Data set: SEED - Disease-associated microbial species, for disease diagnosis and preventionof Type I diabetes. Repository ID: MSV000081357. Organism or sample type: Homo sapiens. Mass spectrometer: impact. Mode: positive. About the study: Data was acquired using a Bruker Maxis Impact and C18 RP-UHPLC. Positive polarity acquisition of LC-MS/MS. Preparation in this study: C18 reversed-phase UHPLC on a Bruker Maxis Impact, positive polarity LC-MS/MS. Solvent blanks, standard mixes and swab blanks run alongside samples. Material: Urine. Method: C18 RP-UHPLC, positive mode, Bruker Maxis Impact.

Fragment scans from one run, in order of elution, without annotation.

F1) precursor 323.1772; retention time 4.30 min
strong (>30%): 321.1622 323.1765
medium (5-30%): 107.0836 123.0775 133.0994 137.0568 167.0675 197.0088 305.1672 305.2209 306.2025 321.1284 321.2026 321.2491

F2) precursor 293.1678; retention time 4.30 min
strong (>30%): 277.2231
medium (5-30%): 125.0575 149.0939 163.1096 166.1446 197.0081 209.1144 215.0195 249.2296 274.2125 278.2262 291.1604 291.2092 293.1685

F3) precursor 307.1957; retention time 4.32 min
strong (>30%): 122.0941 182.1143
medium (5-30%): 123.0978 126.0889 136.1089 164.1040 183.1178 247.1756
weak (<5%): 83.0840

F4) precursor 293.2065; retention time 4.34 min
strong (>30%): 277.2222
medium (5-30%): 121.0986 125.0560 166.1428 197.0092 215.0199 249.2279 274.2117 278.2250
weak (<5%): 145.0993 152.1288 178.9982 221.0649 291.2070

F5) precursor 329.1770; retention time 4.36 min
strong (>30%): 105.0310 149.0579 209.1129 329.1775
medium (5-30%): 95.0843 107.0829 121.0615 125.0567 131.0835 144.1377 148.0697 163.1092 191.1038 277.0906

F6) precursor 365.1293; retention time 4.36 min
strong (>30%): 180.0990 363.1719 363.2084 365.1303
medium (5-30%): 209.1100 211.1397 249.1396 259.1294 307.1842 308.2178 345.2451 347.2263 349.1924 349.2404

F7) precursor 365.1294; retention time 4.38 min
strong (>30%): 259.1285 363.1730 363.2084 365.1300
medium (5-30%): 105.0315 161.0989 180.0973 215.0168 243.0913 260.1310 345.2514 349.1923 349.2390 363.2622

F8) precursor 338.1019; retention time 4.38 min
strong (>30%): 255.0864 273.0978 291.1053 335.1751 336.1801 338.1005
medium (5-30%): 167.0679 197.0080 215.0199 217.0735 243.0859 302.2073 321.2484 336.2178

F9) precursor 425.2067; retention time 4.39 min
strong (>30%): 425.2075
medium (5-30%): 209.0733 215.0184 269.1729 422.2516 423.1947 423.2264
weak (<5%): 93.0673 125.0945 227.1243 228.1270 291.1088 407.2872 422.2239

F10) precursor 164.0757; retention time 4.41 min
strong (>30%): 105.0329
medium (5-30%): 77.0376 95.0467 106.0353

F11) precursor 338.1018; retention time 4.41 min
strong (>30%): 105.0316 197.0089 215.0190 319.2313 320.2173 335.1764 336.1793 338.1036
medium (5-30%): 95.0584 135.0805 273.0949 293.2166 302.2011 336.2217

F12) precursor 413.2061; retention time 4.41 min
strong (>30%): 413.2069
medium (5-30%): 149.0571 367.1730 393.2706 410.2806 411.1510 411.1909 411.2255 411.2826
weak (<5%): 123.0811 149.0932 215.0166 292.2232 293.2246

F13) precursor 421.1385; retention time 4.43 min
strong (>30%): 421.1385
medium (5-30%): 419.2313
weak (<5%): 105.0312 121.0991 125.0935 133.1008 149.1288 197.0078 215.0172 229.0634 261.1042 269.1700 333.0850 335.1790

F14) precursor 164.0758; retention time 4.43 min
strong (>30%): 105.0329
medium (5-30%): 77.0369 95.0468 106.0360

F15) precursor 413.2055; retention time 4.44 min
strong (>30%): 149.0571 149.0950 351.1370 411.1577 411.1909 411.2699 413.2068
medium (5-30%): 105.0311 215.0176 287.1100 367.1753 393.2721 410.2157 410.2689

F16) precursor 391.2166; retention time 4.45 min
strong (>30%): 389.1888
medium (5-30%): 83.0838 95.0835 125.0922 149.0901 178.9968 197.0096 215.0176 217.1397 245.1294 261.1065 267.1634 373.1944 389.2385

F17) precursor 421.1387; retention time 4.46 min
strong (>30%): 421.1383
medium (5-30%): 419.2340
weak (<5%): 105.0295 109.0987 149.1300 155.1026 195.1353 229.1383 261.1037 269.1702 277.2138 299.1065 333.0886 335.1776

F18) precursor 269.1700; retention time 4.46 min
strong (>30%): 267.1513
medium (5-30%): 79.0519 81.0688 93.0684 105.0309 105.0687 107.0824 119.0849 149.0573 207.1809 215.0168 249.1409 249.1957 267.1957

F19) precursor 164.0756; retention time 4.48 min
strong (>30%): 105.0327
medium (5-30%): 77.0370 95.0472 106.0357

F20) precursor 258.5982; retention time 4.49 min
strong (>30%): 105.0313 163.0722 197.0085 215.0180
medium (5-30%): 106.0346 160.9880 178.9984 216.0216
weak (<5%): 95.0470 164.0757 211.0238

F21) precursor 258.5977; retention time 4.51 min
strong (>30%): 105.0312 163.0721 197.0082 215.0184
medium (5-30%): 106.0345 160.9879 178.9981
weak (<5%): 95.0468 216.0214

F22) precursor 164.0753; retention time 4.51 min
strong (>30%): 105.0326
medium (5-30%): 77.0369 95.0470 106.0358

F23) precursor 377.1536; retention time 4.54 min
strong (>30%): 105.0311 215.0180 258.0962
medium (5-30%): 160.9878 178.9977 191.0559 197.0085 209.0649 295.0790 313.0884
weak (<5%): 163.0719 197.0791 216.0208 259.0992

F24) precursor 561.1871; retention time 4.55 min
strong (>30%): 295.0787 313.0894 323.0734 341.0829
medium (5-30%): 178.9976 197.0079 215.0181 261.1043 296.0831 314.0926 324.0761 342.0862
weak (<5%): 160.9876 255.0484

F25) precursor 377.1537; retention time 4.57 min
strong (>30%): 197.0078 215.0181 258.0961 295.0791
medium (5-30%): 105.0308 145.0666 160.9876 178.9977 191.0546 197.0795 206.0841 209.0638 277.0691 313.0887

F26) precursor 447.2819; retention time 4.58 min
strong (>30%): 447.2820
medium (5-30%): 227.1225
weak (<5%): 105.0306 123.0773 125.0936 163.0719 189.1067 215.0202 243.1186 245.1327 261.1030 313.0891 413.2050 445.2656

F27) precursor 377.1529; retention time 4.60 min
strong (>30%): 197.0079 215.0179 258.0958 295.0786
medium (5-30%): 105.0309 145.0668 160.9869 178.9975 191.0548 197.0789 206.0840 209.0637 277.0675 313.0885

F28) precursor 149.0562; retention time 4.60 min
strong (>30%): 95.0469 105.0319
medium (5-30%): 77.0372 149.0558
weak (<5%): 96.0490

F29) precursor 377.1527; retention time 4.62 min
strong (>30%): 178.9973 197.0075 215.0178 258.0956 295.0784
medium (5-30%): 105.0310 145.0667 160.9877 191.0551 197.0797 206.0839 209.0628 277.0680 313.0886

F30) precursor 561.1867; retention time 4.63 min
strong (>30%): 215.0179 295.0786 313.0880 323.0724 341.0822
medium (5-30%): 178.9978 197.0082 261.1043 277.0669 314.0933 321.1595 323.1757 324.0759 342.0877

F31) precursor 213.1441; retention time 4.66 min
strong (>30%): 105.0315 149.0568
medium (5-30%): 77.0372 79.0529 81.0690 91.0529 93.0685 95.0473 95.0835 105.0681 106.0348 107.0832 133.0983 135.1143

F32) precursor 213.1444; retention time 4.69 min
strong (>30%): 105.0311 149.0558
medium (5-30%): 77.0357 93.0673 95.0475 106.0358 150.0596
weak (<5%): 81.0693 107.0820

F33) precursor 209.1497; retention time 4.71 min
strong (>30%): 105.0315 149.0566
medium (5-30%): 77.0369 95.0484 105.0676 133.0980 156.9695 174.9818

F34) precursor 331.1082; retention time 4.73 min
strong (>30%): 149.0564 331.1079
medium (5-30%): 105.0310 150.0592 165.1361
weak (<5%): 106.0341

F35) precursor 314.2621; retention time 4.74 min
strong (>30%): 105.0314 128.1409 149.0568
medium (5-30%): 129.1438 150.0602
weak (<5%): 168.1350

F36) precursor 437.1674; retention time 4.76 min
strong (>30%): 435.1528
medium (5-30%): 175.1086 235.1284 377.1490 435.2279 435.2606 437.1632

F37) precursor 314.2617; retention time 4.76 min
strong (>30%): 105.0313 128.1409 149.0565 245.0644
medium (5-30%): 107.0835 150.0599 168.1363 189.0386 227.0532 263.0746 278.2409 296.2523 301.0914 314.2621

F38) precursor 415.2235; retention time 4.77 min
strong (>30%): 97.0988 105.0306 125.0939 149.0565 171.0974 189.1078 227.1240 261.1051 415.2229
medium (5-30%): 107.0828 135.0784 153.0879 412.3076 413.2386

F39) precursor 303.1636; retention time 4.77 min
strong (>30%): 243.1442
medium (5-30%): 105.0309 124.0726 148.0722 166.0834 180.0988 214.1067 215.1160 228.1223 229.1270 230.1358 244.1473 245.0629 303.1631

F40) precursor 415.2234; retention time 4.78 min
strong (>30%): 97.0993 125.0928 171.0987 189.1089 261.1028 415.2241
medium (5-30%): 83.0829 107.0831 149.0571 151.1077 153.0886 227.1222 245.0661 412.3132

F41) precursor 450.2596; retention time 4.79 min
strong (>30%): 125.0932 171.0984 189.1087 227.1236 245.1334
medium (5-30%): 97.0991 107.0829 139.0468 190.1128 228.1253 246.1367 397.2142 415.2234 447.2574

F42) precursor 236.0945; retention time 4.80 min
strong (>30%): 105.0312 163.0724 171.0292 189.0394 227.0545
medium (5-30%): 130.9986 149.0105 153.0193 193.0320 199.0610 201.0388 207.0519 209.0454 215.0176

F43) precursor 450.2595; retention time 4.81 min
strong (>30%): 125.0933 189.1084 227.1234 245.1339
medium (5-30%): 97.0989 107.0825 139.0469 171.0982 228.1270 246.1377 397.2137 415.2234 416.2258 447.2645

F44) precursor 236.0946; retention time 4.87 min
strong (>30%): 105.0314 171.0302 189.0406 209.0447 227.0544
medium (5-30%): 130.9988 149.0086 153.0196 163.0726 175.0243 183.0286 193.0350 201.0395 207.0504

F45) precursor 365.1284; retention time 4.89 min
strong (>30%): 278.2052 363.2066 365.1281
medium (5-30%): 95.0831 134.0935 166.1217 178.9974 197.0092 215.0188 247.0805 285.0975 319.2332 346.2371 363.2589

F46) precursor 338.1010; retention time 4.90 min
strong (>30%): 140.1046 150.1249 158.1151 184.1295 318.2365 336.2171 336.2475 338.1011
medium (5-30%): 95.0821 133.0979 142.1573 215.0175 289.1272 336.1785

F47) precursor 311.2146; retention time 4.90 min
strong (>30%): 105.0316 149.0569 235.0800 291.2364 309.1951 309.2471
medium (5-30%): 95.0834 125.0929 217.0699 278.2423 292.2392 293.2053 293.2502 296.2542

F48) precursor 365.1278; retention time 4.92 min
strong (>30%): 363.1772 363.2061 365.1264
medium (5-30%): 125.0934 151.0728 178.9977 197.0095 215.0209 229.0731 235.0775 247.0795 285.0961 346.2672 347.2141

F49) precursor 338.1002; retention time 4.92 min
strong (>30%): 150.1248 215.0178 336.2458 338.1024
medium (5-30%): 95.0720 105.0320 123.0786 133.0988 149.0569 217.0718 318.2339 319.2345 322.2341 336.1807

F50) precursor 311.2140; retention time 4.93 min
strong (>30%): 140.1038 149.0565 158.1133 235.0800 291.2376 309.2472
medium (5-30%): 95.0837 105.0306 105.0677 123.0787 217.0712 263.2045 263.2425 309.1984

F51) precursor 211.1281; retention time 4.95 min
strong (>30%): 105.0311 149.0561
medium (5-30%): 77.0375 95.0468 96.0663 106.0350 209.1970
weak (<5%): 82.9878 95.0833

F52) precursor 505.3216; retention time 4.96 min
strong (>30%): 505.3224
medium (5-30%): 227.1236 261.1043 267.1502 503.2848
weak (<5%): 125.0922 181.1190 189.1095 233.0711 245.1329 265.1356 268.1514 471.2440 502.2754

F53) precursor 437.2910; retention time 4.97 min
strong (>30%): 123.0525 141.0627 437.2908
medium (5-30%): 125.0936 419.2814 435.2630
weak (<5%): 81.0425 97.0989 124.0547 142.0651 420.2849

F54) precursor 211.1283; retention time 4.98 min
strong (>30%): 105.0314 149.0560
medium (5-30%): 77.0360 95.0470 106.0346

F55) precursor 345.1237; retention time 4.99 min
strong (>30%): 105.0305 163.0726 345.1223
medium (5-30%): 95.0830 109.0978 121.0996 131.0822 133.0997 135.0416 149.0564 179.0666 193.1188 211.1297 293.2083

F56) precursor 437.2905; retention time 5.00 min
strong (>30%): 123.0525 141.0629 437.2910
medium (5-30%): 125.0934 419.2804 435.2618
weak (<5%): 81.0429 95.0581 97.0993 124.0553 142.0653 420.2849

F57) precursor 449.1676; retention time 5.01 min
strong (>30%): 449.1678
medium (5-30%): 139.0473 333.0867 447.2297 447.2697
weak (<5%): 125.0919 139.1080 172.1301 203.1241 233.0744 241.1369 245.1335 259.1443 334.0885

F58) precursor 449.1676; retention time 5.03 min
strong (>30%): 449.1677
medium (5-30%): 142.1561 333.0876 334.0918 447.2289 447.2719
weak (<5%): 133.0616 139.0470 139.1093 203.1227 227.1239 233.0719 241.1367 245.1323

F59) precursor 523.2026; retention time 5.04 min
strong (>30%): 261.1038 262.1074 403.1632 463.1820 521.3294 523.2048
medium (5-30%): 159.1142 201.1223 267.1534 343.1425 464.1857 520.2877 520.3135 521.2388

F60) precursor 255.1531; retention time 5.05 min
strong (>30%): 105.0311 163.0721
medium (5-30%): 95.0829 106.0370 107.0838 119.0445 121.0951 124.0727 137.0938 149.0600 164.0771 191.0600 215.0171 234.9515

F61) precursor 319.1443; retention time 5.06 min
strong (>30%): 319.1446
medium (5-30%): 197.1113
weak (<5%): 93.0681 105.0306 105.0681 119.0827 149.0557 197.0060 215.0168 261.1043 302.2409 303.2356 305.2528 317.1683

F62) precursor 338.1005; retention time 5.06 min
strong (>30%): 215.0153 276.1898 290.2057 318.2456 336.2474 338.1003
medium (5-30%): 109.0736 197.0043 244.2011 272.1980 294.1997 308.2148 335.2598 336.1743

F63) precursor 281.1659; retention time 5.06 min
strong (>30%): 210.1811
medium (5-30%): 81.0694 93.0662 95.0832 105.0304 105.0670 145.0965 152.1054 197.0071 211.1840 215.0149 220.2026 263.2432 281.1669

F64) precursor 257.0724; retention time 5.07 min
strong (>30%): 105.0313
medium (5-30%): 77.0354 95.0451 106.0337 121.0981 131.0843 137.0936 149.0535 163.0714 179.0009 197.0090 215.0156 234.9464 252.9474

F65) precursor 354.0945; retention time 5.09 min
strong (>30%): 354.0947
medium (5-30%): 95.0815 105.0317 107.0468 107.0815 178.9963 197.0085 215.0173 236.1971 267.0478 285.0594 335.2612 351.2058 352.2057

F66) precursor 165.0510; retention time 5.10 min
strong (>30%): 84.9580 95.0471 105.0311 121.0263
medium (5-30%): 65.0391 77.0358 102.9667 107.0726 108.0658 141.0235 163.0261 165.0487

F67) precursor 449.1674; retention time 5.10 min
strong (>30%): 149.0562 449.1671
medium (5-30%): 105.0309 139.1080 140.1044 149.0201 150.0601 158.1137 227.1225 229.0625 241.1375 245.1327 327.1336 447.2607

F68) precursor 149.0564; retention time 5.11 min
strong (>30%): 77.0373 105.0336
medium (5-30%): 95.0451 106.0362 149.0577
weak (<5%): 78.0412

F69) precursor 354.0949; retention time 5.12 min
strong (>30%): 215.0179 352.2098 354.0963
medium (5-30%): 121.0246 149.0544 159.1118 166.1191 197.0056 282.2027 285.0577 317.2496 335.1860 351.2052 351.2935

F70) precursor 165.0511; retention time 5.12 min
strong (>30%): 105.0326 121.0265
medium (5-30%): 77.0354 84.9577 95.0470 102.9697 106.0347 111.0413 165.0493
weak (<5%): 107.0683 163.0234

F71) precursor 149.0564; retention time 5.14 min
strong (>30%): 105.0331
medium (5-30%): 77.0373 95.0465 149.0578
weak (<5%): 106.0342

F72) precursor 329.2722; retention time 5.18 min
strong (>30%): 105.0312 149.0563 165.0510
medium (5-30%): 84.0782 93.0678 121.0253 130.0831
weak (<5%): 109.0981 121.0995 125.0935 150.0598 243.0524 245.0613

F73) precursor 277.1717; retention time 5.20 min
strong (>30%): 234.9469 277.1708
medium (5-30%): 79.0526 91.0509 95.0818 105.0308 121.0983 133.0952 135.1132 178.9959 215.0146 245.0657 252.9577 275.1528

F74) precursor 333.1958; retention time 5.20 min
strong (>30%): 105.0310 149.0565 165.0513
medium (5-30%): 121.0253 139.0479 150.0605 317.2491 333.1959
weak (<5%): 195.0947 215.0190 331.1440

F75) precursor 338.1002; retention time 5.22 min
strong (>30%): 215.0179 319.2656 336.1801 336.2169 336.2705 338.1015
medium (5-30%): 105.0296 139.0457 149.0187 149.0582 197.0090 245.0626 335.2165 335.2592

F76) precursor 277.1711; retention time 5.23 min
strong (>30%): 277.1711
medium (5-30%): 81.0667 105.0301 105.0679 107.0832 133.0978 197.0061 234.9462 275.2689
weak (<5%): 119.0831 185.0423 215.0185 235.0755 247.0789

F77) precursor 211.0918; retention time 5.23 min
strong (>30%): 105.0311 149.0567
medium (5-30%): 95.0457

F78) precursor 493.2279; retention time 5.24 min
strong (>30%): 491.2842 493.2282
medium (5-30%): 233.0712 249.1039 261.1037 263.0783 305.1256 490.2872 490.3251 491.2538
weak (<5%): 204.1338 227.1203 475.3420 490.2519

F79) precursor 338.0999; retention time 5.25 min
strong (>30%): 319.2673 336.1783
medium (5-30%): 149.0561 168.1333 215.0191 217.0746 247.0810 320.2728 335.1773 335.2146 335.2605 336.2132 336.2707 338.0995

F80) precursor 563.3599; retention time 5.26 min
strong (>30%): 563.3608
medium (5-30%): 561.3259
weak (<5%): 180.0984 189.1083 201.1219 227.1214 233.0721 261.1016 277.1716 323.1748 337.0935 353.0912 447.2568 560.3088

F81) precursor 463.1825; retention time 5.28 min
strong (>30%): 463.1822
medium (5-30%): 347.1005 461.2393 461.2770
weak (<5%): 147.1145 154.1196 170.1149 233.0739 247.0792 261.1012 348.1083 403.1610 460.2607 461.2007

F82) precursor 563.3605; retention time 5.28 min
strong (>30%): 563.3601
medium (5-30%): 561.3272
weak (<5%): 125.0921 180.0981 201.1222 227.1232 245.1311 261.1039 267.1482 323.1730 337.0953 505.3013 560.3168 561.2555

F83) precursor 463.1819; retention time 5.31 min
strong (>30%): 463.1820
medium (5-30%): 347.1021
weak (<5%): 125.0919 180.0993 233.0742 234.0760 261.1030 341.1476 348.1061 460.3082 461.1732 461.2450 461.2791 461.3226

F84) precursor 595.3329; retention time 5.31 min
strong (>30%): 180.0977 303.1629
medium (5-30%): 181.1012 304.1653 470.2518
weak (<5%): 305.1767

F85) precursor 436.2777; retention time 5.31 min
strong (>30%): 139.0467
medium (5-30%): 121.0366 125.0927 140.0498 417.2635 436.2764

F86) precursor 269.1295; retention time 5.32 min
strong (>30%): 267.1514
medium (5-30%): 105.0309 149.0540 151.1073 197.0072 215.0201 249.1382
weak (<5%): 95.0823 109.0976 121.0970 133.0982 149.1249 160.9874 247.0844

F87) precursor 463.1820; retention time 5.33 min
strong (>30%): 463.1818
medium (5-30%): 347.1022
weak (<5%): 107.0823 180.0978 233.0723 243.0796 261.1034 271.1092 348.1056 443.2591 460.3155 461.2422 461.2748 461.3181

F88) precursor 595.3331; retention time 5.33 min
strong (>30%): 180.0977
medium (5-30%): 181.1009 303.1631 305.1779
weak (<5%): 304.1659 470.2529

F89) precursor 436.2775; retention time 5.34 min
strong (>30%): 139.0468
medium (5-30%): 121.0364 417.2635 436.2770
weak (<5%): 125.0930 140.0497 433.2426

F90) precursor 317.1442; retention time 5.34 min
strong (>30%): 105.0306 149.0564 180.0976 242.0651
medium (5-30%): 138.0894 150.0590 181.1020 206.0438 222.0387 224.0531 240.0487 258.0587 280.2560
weak (<5%): 176.9939

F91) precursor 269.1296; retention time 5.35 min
strong (>30%): 267.1499
medium (5-30%): 81.0679 105.0310 133.0979 167.0571 197.0082 215.0169 237.0615 249.1350 250.1444 269.1292
weak (<5%): 109.0980 219.0495 229.0709
